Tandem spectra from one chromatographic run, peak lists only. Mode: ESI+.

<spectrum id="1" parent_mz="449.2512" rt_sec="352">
<masses>83.0836 113.0962 163.1545 176.1216 192.1420 217.1087 255.1596 261.1941 280.1273 281.1240 305.1502 331.2149 419.1833 431.3212 435.3021 447.2622 447.3127 449.2495</masses>
<heights>8.61 8.61 8.06 11.94 7.78 7.78 9.72 11.11 8.06 8.06 7.78 9.17 9.72 8.33 8.33 8.33 8.06 100.00</heights>
</spectrum>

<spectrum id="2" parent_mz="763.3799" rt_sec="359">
<masses>146.9804 203.0438 221.0527 321.1426 365.1355 366.1346 371.1579 421.2310 422.2384 423.2340 425.2243 435.0832</masses>
<heights>2.66 2.14 3.28 11.41 20.85 5.63 2.03 100.00 22.56 4.90 2.61 2.92</heights>
</spectrum>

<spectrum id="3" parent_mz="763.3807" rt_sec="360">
<masses>146.9808 189.1164 203.0430 221.0503 321.1477 354.0345 365.0652 365.1371 366.1432 393.2284 421.1550 421.2314 422.2359 423.0897 423.2297 449.2464 761.2167 761.4861</masses>
<heights>5.25 2.10 3.68 5.11 4.92 2.01 2.82 24.26 4.49 2.63 2.58 100.00 22.25 3.15 2.01 2.77 2.20 2.77</heights>
</spectrum>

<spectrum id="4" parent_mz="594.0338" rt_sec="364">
<masses>85.1019 89.0601 121.0635 133.0849 177.1120 188.1015 221.1266 247.2053 293.2070 311.2118 321.2445 355.2244 495.2604 551.3136 588.3618 588.7034 592.3608 594.0408</masses>
<heights>35.24 78.86 44.87 48.08 44.21 70.48 58.30 67.31 55.76 48.71 51.92 63.43 80.11 41.03 69.23 80.11 36.53 100.00</heights>
</spectrum>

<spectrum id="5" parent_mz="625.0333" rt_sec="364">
<masses>89.0605 133.0852 147.0802 175.0943 177.1054 189.0979 213.1107 221.1443 247.2029 295.2303 303.2266 407.2029 622.0352 622.8998 623.0461 623.3303 623.3741 625.0363</masses>
<heights>12.26 11.93 9.31 10.62 12.09 8.66 9.15 11.27 11.11 8.33 11.77 11.27 20.91 11.60 19.60 8.33 25.66 100.00</heights>
</spectrum>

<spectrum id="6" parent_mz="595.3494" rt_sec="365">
<masses>85.0996 89.0598 124.0795 133.0853 165.0929 177.1114 208.1005 221.1374 232.1262 254.1360 363.1751 407.2004 421.2552 588.7040 592.3829 593.3355 593.6965 595.3518</masses>
<heights>6.94 26.37 7.34 14.56 6.34 7.04 5.95 10.60 9.52 6.64 7.34 11.50 6.84 6.44 23.49 12.39 17.54 100.00</heights>
</spectrum>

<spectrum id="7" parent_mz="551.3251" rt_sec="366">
<masses>85.1008 89.0618 121.0656 133.0852 166.0930 177.1128 188.1053 210.1162 247.2092 254.1427 273.2203 291.2384 323.8549 347.2076 407.2034 549.3207 549.6620 551.3221</masses>
<heights>9.84 16.20 6.14 9.25 10.06 12.05 9.91 8.06 6.59 5.10 5.77 7.92 5.47 5.10 6.73 8.21 6.88 100.00</heights>
</spectrum>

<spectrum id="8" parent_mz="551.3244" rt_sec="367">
<masses>85.0998 89.0598 128.1283 133.0824 144.0751 166.0909 177.1121 193.1216 240.1348 289.6898 298.1496 311.7073 451.2261 495.2462 548.3608 549.3016 549.3433 551.3224</masses>
<heights>4.86 8.22 5.23 6.82 9.44 9.72 8.04 10.10 7.20 7.01 5.42 4.67 8.13 5.23 7.01 8.50 12.81 100.00</heights>
</spectrum>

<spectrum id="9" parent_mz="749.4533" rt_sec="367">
<masses>89.0585 133.0848 166.0894 177.1166 221.1381 247.2069 265.1640 291.2329 359.2935 371.1635 495.2602 738.4833 738.9612 746.0131 746.9737 747.3825 747.4781 749.4510</masses>
<heights>6.97 5.72 4.85 4.54 3.18 3.03 4.51 3.52 8.64 9.09 3.83 3.18 3.26 3.14 44.21 4.17 33.06 100.00</heights>
</spectrum>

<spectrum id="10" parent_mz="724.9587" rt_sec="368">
<masses>89.0588 127.1457 133.0870 165.0921 177.1138 221.1384 243.1486 247.2023 291.2341 349.1810 365.1382 407.2080 451.2333 716.4398 716.9540 722.4844 722.9846 724.9597</masses>
<heights>7.10 5.39 34.08 5.00 8.11 7.42 5.00 11.60 7.73 6.84 12.10 7.86 9.19 9.06 8.62 26.42 25.85 100.00</heights>
</spectrum>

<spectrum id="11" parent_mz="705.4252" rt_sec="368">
<masses>89.0595 125.0947 133.0856 144.0739 166.0885 177.1109 221.1374 247.2053 359.2907 365.1339 407.2025 451.2327 495.2494 694.4248 694.9221 702.9454 703.4476 705.4222</masses>
<heights>4.78 2.00 3.02 2.09 1.89 4.16 2.38 3.19 4.29 6.76 2.60 2.22 2.51 4.73 2.55 30.81 19.75 100.00</heights>
</spectrum>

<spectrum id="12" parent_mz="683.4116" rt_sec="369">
<masses>85.1013 89.0611 121.0635 133.0850 165.0927 177.1107 221.1425 243.1454 247.2091 365.1371 366.1403 407.2064 451.2355 672.4143 672.9240 680.9332 681.4336 683.4108</masses>
<heights>2.47 5.46 2.10 5.44 2.63 6.95 3.89 2.06 2.55 4.24 5.70 2.04 2.34 6.20 2.69 32.32 26.17 100.00</heights>
</spectrum>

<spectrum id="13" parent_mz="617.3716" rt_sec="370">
<masses>85.1031 87.0425 89.0605 133.0853 177.1057 232.1353 243.1532 247.2085 337.1058 338.1048 451.2325 606.3856 606.8779 614.3552 614.8884 615.3359 615.3916 617.3701</masses>
<heights>2.49 3.02 4.77 7.43 2.17 3.31 3.02 2.71 8.59 3.33 2.66 3.81 3.61 2.26 24.26 2.06 11.04 100.00</heights>
</spectrum>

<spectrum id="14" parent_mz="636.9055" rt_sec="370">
<masses>89.0567 133.0867 149.0935 177.1120 243.1469 247.2072 333.2227 337.1095 407.2090 628.3958 628.8898 633.4203 634.3892 634.4288 634.9223 635.3455 635.3776 636.9035</masses>
<heights>21.19 21.67 8.79 19.47 13.34 14.44 10.05 28.25 15.86 20.09 17.27 32.35 10.21 23.23 13.66 17.74 12.56 100.00</heights>
</spectrum>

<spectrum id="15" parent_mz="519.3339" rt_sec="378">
<masses>89.0577 111.0746 126.0139 133.0871 167.0768 221.1346 377.2151 417.7499 455.1465 498.5016 507.9849 508.3570 508.8475 516.3263 516.8693 517.2636 517.3719 519.3335</masses>
<heights>4.58 2.42 2.86 12.21 2.42 2.93 3.37 3.05 2.29 2.61 2.42 2.73 4.07 3.75 3.05 4.00 100.00 93.75</heights>
</spectrum>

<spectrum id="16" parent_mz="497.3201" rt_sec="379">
<masses>89.0614 131.0719 133.0858 134.0890 155.0703 199.1295 211.0674 221.1349 241.2036 369.2871 393.2206 395.2192 480.4014 486.3244 494.3163 494.8523 495.3071 497.3204</masses>
<heights>18.65 2.85 11.41 3.93 2.85 3.16 3.01 5.24 3.85 2.85 2.93 3.78 4.32 7.02 3.55 7.24 5.94 100.00</heights>
</spectrum>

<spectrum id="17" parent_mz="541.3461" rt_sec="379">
<masses>81.0729 82.0272 89.0590 125.0931 133.0848 163.1110 177.1147 203.0397 210.1151 232.1178 241.2154 257.2496 439.2500 450.2720 530.3630 538.8542 539.3570 541.3472</masses>
<heights>2.34 2.34 11.13 3.26 5.90 2.83 6.27 3.20 5.29 2.34 2.83 2.77 3.26 3.81 9.47 6.82 9.53 100.00</heights>
</spectrum>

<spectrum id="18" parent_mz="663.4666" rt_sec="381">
<masses>89.0646 178.1122 184.0726 203.0571 268.2029 272.1337 319.2220 365.0916 365.1367 366.1365 541.7215 629.3882 660.5133 660.5385 661.3260 661.4529 661.9003 663.4649</masses>
<heights>0.71 0.71 3.34 0.64 0.91 0.71 0.77 0.66 4.18 1.70 0.64 0.66 0.68 0.68 0.73 10.13 0.69 100.00</heights>
</spectrum>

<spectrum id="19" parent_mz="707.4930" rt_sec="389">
<masses>704.5326 707.4920</masses>
<heights>1.06 100.00</heights>
</spectrum>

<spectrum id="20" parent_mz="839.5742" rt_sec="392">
<masses>89.0614 133.0840 835.6188 836.6230 839.5707</masses>
<heights>0.89 1.08 2.48 1.31 100.00</heights>
</spectrum>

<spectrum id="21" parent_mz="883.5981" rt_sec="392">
<masses>89.0593 133.0843 177.1155 242.2871 879.6439 879.7425 880.5634 880.6685 881.5592 881.6467 883.5981</masses>
<heights>1.07 0.68 1.97 0.74 2.89 0.51 0.56 1.34 0.63 0.80 100.00</heights>
</spectrum>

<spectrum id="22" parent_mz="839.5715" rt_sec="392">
<masses>89.0581 177.1129 835.6142 836.6217 839.5704</masses>
<heights>0.77 0.57 3.80 2.40 100.00</heights>
</spectrum>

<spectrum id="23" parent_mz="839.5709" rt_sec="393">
<masses>177.1142 751.5210 835.6157 836.6245 837.6367 839.5717</masses>
<heights>0.64 1.02 2.30 2.17 0.88 100.00</heights>
</spectrum>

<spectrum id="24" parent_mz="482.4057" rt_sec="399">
<masses>85.1022 89.0595 113.1324 127.1464 133.0857 134.0876 177.1117 183.2109 227.2422 271.2615 272.2676 283.1741 284.1809 315.2843 465.3811 466.3806 467.3870 482.4042</masses>
<heights>7.40 16.36 3.46 3.87 23.10 2.95 11.82 3.39 3.28 7.59 3.46 25.76 5.08 3.42 100.00 26.49 3.72 40.45</heights>
</spectrum>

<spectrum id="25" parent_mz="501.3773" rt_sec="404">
<masses>90.0675 95.0850 117.0871 133.0854 175.1389 177.1131 201.1215 213.1109 240.1002 253.0355 443.3374 485.3201 493.0187 493.6829 498.3144 499.3592 499.3829 501.3749</masses>
<heights>1.54 2.28 1.66 2.86 1.95 1.41 1.58 1.99 1.41 1.41 2.20 1.79 1.74 1.54 1.54 2.37 2.66 100.00</heights>
</spectrum>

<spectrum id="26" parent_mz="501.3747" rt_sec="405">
<masses>83.0881 117.0836 134.0899 153.0873 204.1551 219.1730 233.1168 238.0201 267.2667 329.1691 370.0454 443.3350 444.3428 458.0518 467.2694 498.4253 499.3418 501.3714</masses>
<heights>1.57 2.39 2.28 1.57 1.84 1.63 1.52 1.74 2.06 1.79 1.84 5.70 2.66 1.57 1.68 1.74 3.42 100.00</heights>
</spectrum>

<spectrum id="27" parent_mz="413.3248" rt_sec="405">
<masses>113.0965 116.0629 161.1319 177.0797 187.1061 187.1451 195.1784 215.1733 223.1755 311.2361 311.2589 311.8279 326.0241 394.3102 395.3677 396.3437 411.3183 413.3233</masses>
<heights>1.94 1.65 2.18 2.00 1.94 2.35 2.00 2.06 2.65 2.06 1.94 2.06 1.77 2.29 3.41 2.06 3.18 100.00</heights>
</spectrum>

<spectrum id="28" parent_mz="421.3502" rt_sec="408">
<masses>89.0592 111.1193 113.1340 127.1449 132.9906 133.0851 151.0962 177.1145 180.9903 195.1200 233.2240 239.1472 240.1463 271.2635 333.2931 365.1307 419.2361 421.3535</masses>
<heights>85.21 8.52 14.47 11.90 5.15 70.56 11.41 30.05 12.38 9.16 4.82 96.14 7.56 11.25 4.82 6.59 5.79 100.00</heights>
</spectrum>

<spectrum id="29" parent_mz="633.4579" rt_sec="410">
<masses>136.1192 178.1194 216.9466 226.9500 229.1341 283.1569 337.1045 379.8334 437.2414 515.8969 573.8824 575.4059 590.2407 608.0159 613.4806 630.2318 631.4141 633.4557</masses>
<heights>1.79 1.42 1.46 2.01 1.24 1.56 1.97 1.33 1.33 2.43 1.65 1.33 1.37 1.51 2.20 2.52 5.63 100.00</heights>
</spectrum>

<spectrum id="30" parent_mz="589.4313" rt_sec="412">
<masses>123.0432 157.0676 158.9651 169.0846 196.1037 215.9858 259.2054 371.2490 381.2806 383.2878 489.3203 522.0264 537.3725 541.2736 543.2928 586.4790 587.4190 589.4286</masses>
<heights>1.38 1.54 1.38 1.25 1.50 1.50 1.63 1.59 1.25 1.21 1.33 1.25 1.33 1.71 1.42 1.54 1.46 100.00</heights>
</spectrum>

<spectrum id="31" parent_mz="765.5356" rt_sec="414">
<masses>133.1038 140.0736 196.1048 297.1009 306.8792 337.1071 386.2301 420.8833 462.2680 503.3173 519.2632 562.2540 602.3855 761.5833 762.4537 762.5187 762.5991 765.5327</masses>
<heights>1.40 1.62 1.51 1.78 1.57 4.32 1.62 1.67 1.40 1.40 1.57 1.84 1.73 3.02 2.21 2.11 1.46 100.00</heights>
</spectrum>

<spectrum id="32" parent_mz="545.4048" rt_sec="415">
<masses>82.9469 123.1154 145.0991 179.0567 226.9306 230.1628 267.0906 269.0410 275.1596 337.0983 341.2228 395.9902 479.3264 483.3428 489.3570 543.3834 543.4106 545.4031</masses>
<heights>1.27 2.23 1.27 1.31 1.62 1.18 1.66 1.35 1.31 3.10 1.27 1.22 1.22 2.45 1.22 1.49 1.49 100.00</heights>
</spectrum>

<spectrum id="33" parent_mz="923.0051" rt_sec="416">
<masses>229.9214 247.9315 299.9312 321.9307 341.9355 431.9471 433.9427 451.9546 453.9471 545.9561 565.9610 657.9779 675.9828 677.9762 678.9813 789.9906 790.9904 923.0137</masses>
<heights>7.83 13.86 5.14 9.99 7.29 4.65 6.35 4.51 14.47 5.46 18.31 4.89 5.09 38.65 9.39 56.51 13.70 100.00</heights>
</spectrum>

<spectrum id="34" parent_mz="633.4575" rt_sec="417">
<masses>261.1928 270.8980 276.1524 306.2057 311.2531 317.1828 329.2203 382.8783 441.6507 465.1503 469.3803 596.4158 625.6996 627.3368 630.4334 630.5147 631.4220 633.4552</masses>
<heights>1.12 1.28 0.92 0.92 0.82 0.86 0.82 0.82 1.15 0.99 0.89 0.96 1.38 0.92 0.96 0.96 3.33 100.00</heights>
</spectrum>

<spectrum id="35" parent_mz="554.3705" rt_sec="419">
<masses>87.0477 103.0373 178.1004 189.1101 215.1243 233.1764 244.1390 301.1690 331.2207 333.1963 337.1080 427.9005 499.3698 526.8316 537.4088 539.4421 548.6808 554.3689</masses>
<heights>4.11 2.92 4.11 2.92 2.92 3.03 3.57 3.03 3.67 3.03 4.32 3.89 4.00 3.03 3.46 3.35 3.35 100.00</heights>
</spectrum>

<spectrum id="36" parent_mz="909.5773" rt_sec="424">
<masses>117.9575 163.1106 187.1038 212.8346 245.1486 319.2074 357.2481 562.3364 615.2979 616.3566 643.4449 792.3625 863.5630 864.5261 864.5568 877.6879 905.6036 909.5790</masses>
<heights>3.86 3.86 4.15 5.34 4.15 4.45 5.19 4.15 4.90 4.30 4.15 4.75 10.98 4.45 5.19 4.01 7.27 100.00</heights>
</spectrum>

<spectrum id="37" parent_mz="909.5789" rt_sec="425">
<masses>184.0723 203.1192 269.1917 293.1795 337.1095 341.1872 395.3648 453.2504 498.7753 605.3466 863.5750 905.5104 905.5778 905.6235 907.0298 907.2944 907.6263 909.5734</masses>
<heights>3.52 4.04 4.82 4.17 4.17 4.43 3.78 4.30 3.52 3.38 13.15 4.30 4.82 7.81 3.78 4.17 5.21 100.00</heights>
</spectrum>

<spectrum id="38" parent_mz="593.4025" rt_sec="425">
<masses>82.9461 124.9370 144.0777 150.1304 161.0539 243.2104 334.2773 337.1020 456.2864 489.3370 507.3486 532.0965 577.3830 589.4312 590.4306 591.3651 591.4434 593.4012</masses>
<heights>4.27 4.10 4.79 7.35 4.10 4.79 4.27 17.60 4.27 6.67 4.79 4.27 4.10 8.54 100.00 22.73 21.02 95.56</heights>
</spectrum>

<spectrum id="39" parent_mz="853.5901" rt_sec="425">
<masses>164.9272 300.6803 319.9446 391.9644 431.9506 493.3651 521.3177 561.3110 675.9798 765.4376 808.0033 809.0104 850.0517 851.0396 851.4832 851.5316 851.5803 853.5838</masses>
<heights>13.50 8.03 6.46 6.26 7.04 6.46 8.81 6.85 15.66 6.26 100.00 16.44 9.00 16.05 7.43 19.18 13.70 49.90</heights>
</spectrum>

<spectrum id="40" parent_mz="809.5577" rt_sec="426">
<masses>129.0662 164.9309 199.1377 216.8822 238.0267 290.9841 337.0896 385.2739 391.1362 452.2553 493.3100 495.2676 497.2952 772.9109 805.5273 805.5828 807.5117 809.5586</masses>
<heights>5.02 4.39 5.34 6.12 4.39 4.39 4.39 4.55 4.87 4.24 4.24 8.48 4.24 4.39 5.02 5.02 8.32 100.00</heights>
</spectrum>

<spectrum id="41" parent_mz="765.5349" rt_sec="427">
<masses>89.0609 249.1308 289.2082 337.1072 434.0140 449.3023 450.3071 457.0783 480.3344 505.3320 563.3149 614.1136 744.4997 762.5001 762.5568 762.6179 763.4883 765.5342</masses>
<heights>2.83 2.62 1.67 2.83 1.57 19.38 5.70 1.87 1.62 1.72 1.92 1.67 1.72 1.87 2.52 1.62 2.78 100.00</heights>
</spectrum>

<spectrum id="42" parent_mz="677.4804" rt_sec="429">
<masses>184.1026 334.9296 335.2753 337.1036 365.0320 365.0959 365.1350 366.1502 373.1933 428.1966 432.9340 501.3184 603.4038 653.9526 675.3605 675.4455 675.5427 677.4817</masses>
<heights>1.02 1.05 1.02 2.98 1.17 1.02 13.75 2.15 1.24 1.02 1.13 1.09 1.05 1.13 1.21 1.43 1.13 100.00</heights>
</spectrum>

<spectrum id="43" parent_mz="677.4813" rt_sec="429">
<masses>95.0491 195.1011 245.1609 245.2245 337.1058 338.1037 355.2960 365.1349 366.1305 451.2611 481.2498 540.4545 616.6961 665.1168 674.5269 675.4487 675.4792 677.4822</masses>
<heights>0.86 1.01 0.86 0.95 9.18 1.77 1.04 13.00 2.60 0.98 0.89 1.19 1.25 0.98 1.25 2.23 1.99 100.00</heights>
</spectrum>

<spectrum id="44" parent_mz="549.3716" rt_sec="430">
<masses>95.0146 115.9633 142.0559 155.0677 155.1143 171.0633 210.1759 227.2003 233.1756 240.9978 337.0966 343.2215 442.8224 479.3566 537.0211 546.3907 547.3691 549.3782</masses>
<heights>3.37 4.76 3.27 5.05 3.07 4.26 4.66 2.97 3.17 2.78 5.85 2.87 4.16 2.97 3.67 4.46 11.69 100.00</heights>
</spectrum>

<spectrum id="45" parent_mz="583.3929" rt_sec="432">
<masses>89.0584 117.0981 128.1577 132.9892 186.1299 193.1283 215.1444 255.1585 273.1935 285.2466 287.2859 485.3583 531.3868 546.7316 567.4459 568.4500 581.3737 583.3907</masses>
<heights>4.10 5.06 3.44 3.63 4.68 3.82 14.12 2.77 4.96 3.15 2.67 3.05 3.82 3.05 11.07 3.44 4.29 100.00</heights>
</spectrum>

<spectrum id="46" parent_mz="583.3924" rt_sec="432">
<masses>85.1001 157.0844 175.1329 215.1449 216.1460 233.1513 241.1508 285.2893 326.2139 371.2492 399.6887 567.4380 568.4396 573.3982 580.4028 581.3624 581.4058 583.3956</masses>
<heights>4.67 2.91 5.02 5.29 2.82 3.26 3.44 3.08 2.82 3.00 2.91 4.05 3.17 2.91 3.00 6.08 2.82 100.00</heights>
</spectrum>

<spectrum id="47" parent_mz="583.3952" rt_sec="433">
<masses>89.0603 97.1034 103.0761 133.0920 142.9523 244.1639 273.1867 281.1264 327.2630 412.3106 505.3445 519.2811 525.0560 544.3364 547.8425 567.3926 581.4351 583.3911</masses>
<heights>3.95 2.85 3.44 3.19 2.60 3.11 2.77 2.44 2.35 2.52 2.60 3.02 2.44 2.69 2.69 2.44 2.77 100.00</heights>
</spectrum>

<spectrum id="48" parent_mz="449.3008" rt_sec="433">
<masses>95.0871 133.1000 149.1304 153.0918 164.9314 206.1479 215.1339 229.1938 251.1369 265.2275 275.2644 279.1452 316.2734 379.2737 439.3186 447.2715 447.3015 449.3027</masses>
<heights>7.48 9.97 8.03 6.37 10.25 6.37 6.37 8.86 8.31 9.42 9.42 12.74 8.03 8.86 8.03 19.12 21.61 100.00</heights>
</spectrum>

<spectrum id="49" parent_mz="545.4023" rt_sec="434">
<masses>93.0714 131.0847 164.9244 203.1759 210.1164 217.1004 249.1986 257.0321 265.1686 331.2060 337.1012 365.1323 424.8764 444.3409 496.3174 501.3108 543.3369 545.4069</masses>
<heights>1.65 1.65 1.86 2.20 1.72 2.13 2.82 2.00 2.62 1.72 2.07 2.62 1.65 1.93 1.86 2.82 1.65 100.00</heights>
</spectrum>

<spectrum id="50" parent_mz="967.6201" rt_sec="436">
<masses>143.1062 147.0013 216.9197 343.7206 519.2960 611.2979 623.4612 627.1346 654.2638 690.9691 737.4745 810.9835 821.4045 921.6038 964.6737 965.6356 965.6949 967.6172</masses>
<heights>3.97 3.82 3.68 3.97 4.68 4.11 4.53 4.11 4.25 3.97 4.39 4.11 4.39 8.92 9.77 5.52 4.39 100.00</heights>
</spectrum>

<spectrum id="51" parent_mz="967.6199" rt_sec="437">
<masses>123.0425 199.1230 246.8711 278.1098 301.1649 307.2128 327.9970 370.8125 543.3519 545.3281 613.0419 729.3979 921.6086 922.6101 963.6827 964.6880 965.6421 967.6218</masses>
<heights>4.27 3.09 3.63 3.31 3.09 3.41 3.09 3.20 3.95 3.09 3.09 3.63 4.38 9.07 8.00 3.41 2.88 100.00</heights>
</spectrum>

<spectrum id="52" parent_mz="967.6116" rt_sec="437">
<masses>87.0457 203.1272 226.9518 254.9020 277.1441 316.1133 406.9395 414.8721 419.2520 538.3525 558.2806 619.2050 921.6162 922.5994 963.2737 963.6592 965.6404 967.6190</masses>
<heights>3.73 5.99 3.73 5.06 3.99 3.46 3.46 3.46 3.46 3.99 4.39 3.59 12.92 9.99 4.66 12.38 4.39 100.00</heights>
</spectrum>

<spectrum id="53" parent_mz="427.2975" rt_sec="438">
<masses>81.0723 95.0809 101.0685 111.1182 133.1038 158.9630 159.0781 186.0172 193.1262 203.1789 299.2599 311.2973 312.2477 354.1372 411.3206 424.4489 425.2128 425.2942</masses>
<heights>10.48 9.61 13.10 9.61 9.61 20.53 9.61 10.92 10.05 13.10 9.61 17.04 11.36 10.92 10.92 15.72 57.21 100.00</heights>
</spectrum>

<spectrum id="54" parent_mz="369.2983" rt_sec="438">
<masses>121.0972 164.9267 177.1324 208.1046 242.9887 243.0981 244.0959 292.9309 323.1461 335.3083 336.2945 343.2453 349.2473 367.1477 367.2448 367.2719 367.3251 369.3020</masses>
<heights>4.07 3.74 4.56 4.24 3.74 4.89 4.72 3.74 6.35 3.58 4.40 5.21 4.07 10.75 4.07 3.42 5.05 100.00</heights>
</spectrum>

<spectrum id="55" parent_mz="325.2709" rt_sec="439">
<masses>107.0810 109.1014 128.1091 186.2228 189.0977 209.0452 209.0674 227.9880 248.9526 303.2946 325.2680</masses>
<heights>4.35 6.41 4.35 5.04 8.01 5.49 6.63 5.95 4.12 5.04 100.00</heights>
</spectrum>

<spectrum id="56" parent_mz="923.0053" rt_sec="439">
<masses>245.9362 247.9341 250.9131 319.9326 321.9284 341.9330 433.9422 451.9561 453.9483 565.9631 566.9517 657.9705 675.9754 677.9737 678.9739 789.9893 790.9954 923.0132</masses>
<heights>6.48 19.29 6.59 9.89 19.34 6.14 5.94 8.27 9.51 22.50 6.05 8.27 4.80 47.37 8.72 54.59 15.54 100.00</heights>
</spectrum>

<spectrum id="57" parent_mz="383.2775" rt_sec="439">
<masses>127.0834 157.1026 159.1167 192.7667 199.0443 202.1370 226.8856 229.1895 232.9910 245.2301 263.2374 287.1946 321.2415 365.8835 378.3653 381.1414 383.2792</masses>
<heights>4.11 4.83 5.31 7.24 9.91 5.80 7.01 5.31 4.59 4.35 5.55 6.28 4.35 3.86 4.11 10.39 100.00</heights>
</spectrum>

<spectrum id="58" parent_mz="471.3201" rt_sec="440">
<masses>145.1012 147.1195 173.1315 219.0581 261.1103 275.2753 285.2215 293.2035 295.0962 313.2767 337.1037 416.2356 417.3294 424.3618 429.3936 431.2320 468.3461 469.3847</masses>
<heights>64.70 47.07 50.97 64.70 68.62 49.03 50.97 52.95 50.97 56.87 100.00 58.85 49.03 47.07 64.70 47.07 64.70 47.07</heights>
</spectrum>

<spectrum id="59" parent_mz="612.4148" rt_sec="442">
<masses>117.0924 150.1323 175.0268 177.1135 200.9556 217.1948 267.1285 271.1411 302.2074 310.3358 352.9387 510.3612 539.6584 602.5992 609.3467 610.4391 610.4988 612.4155</masses>
<heights>4.59 3.67 3.67 4.47 5.62 4.13 3.67 3.44 6.77 4.13 3.78 3.33 3.90 3.67 5.04 6.88 4.82 100.00</heights>
</spectrum>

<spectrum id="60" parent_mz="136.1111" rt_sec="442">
<masses>106.0776 120.0778 136.1124</masses>
<heights>2.64 3.67 100.00</heights>
</spectrum>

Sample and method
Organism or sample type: Homo sapiens
Mass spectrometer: maXis
Sample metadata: material: feces
Study: Danone fermentation study
